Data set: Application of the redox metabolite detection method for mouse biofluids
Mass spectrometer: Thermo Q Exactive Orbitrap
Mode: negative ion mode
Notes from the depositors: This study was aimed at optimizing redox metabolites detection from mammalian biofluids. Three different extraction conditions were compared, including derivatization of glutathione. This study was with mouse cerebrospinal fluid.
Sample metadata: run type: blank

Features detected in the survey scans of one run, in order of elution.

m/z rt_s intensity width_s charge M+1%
251.148 849 1.1e4 19 - -
84.991 849 1.1e4 6 - -
164.939 851 2.3e4 14 - -
150.938 851 2.1e4 98 - -
280.207 851 1.8e4 11 - -
223.077 851 1.5e4 12 - -
149.061 852 2.4e4 85 - -
240.059 852 2.3e4 18 - -
135.945 852 1.9e4 11 - -
179.989 852 1.6e4 29 - -
169.135 852 1.5e4 14 - -
410.836 854 2.2e4 5 - -
434.844 854 2.0e4 7 - -
251.947 854 1.9e4 8 - -
173.046 854 1.4e4 11 - -
388.854 854 1.3e4 12 - -
201.113 855 2.5e4 60 - -
248.927 855 1.5e4 5 - -
328.888 855 1.4e4 5 - -
255.901 855 1.3e4 6 - -
292.192 855 1.2e4 9 - -
179.056 857 2.3e4 9 - -
225.186 857 2.1e4 6 - -
143.035 857 2.0e4 82 - -
212.002 857 1.5e4 6 - -
158.976 858 2.4e4 181 - -
168.013 858 2.4e4 75 - -
207.139 858 2.3e4 37 - -
212.075 858 2.1e4 26 - -
182.956 858 1.7e4 14 - -
155.947 858 1.7e4 21 - -
219.940 858 1.6e4 14 - -
180.067 858 1.6e4 14 - -
121.066 858 1.5e4 29 - -
459.327 858 1.3e4 6 - -
254.926 860 1.5e4 8 - -
113.036 860 1.3e4 15 - -
412.849 860 1.2e4 6 - -
234.933 861 2.0e4 17 - -
86.025 861 1.6e4 24 - -
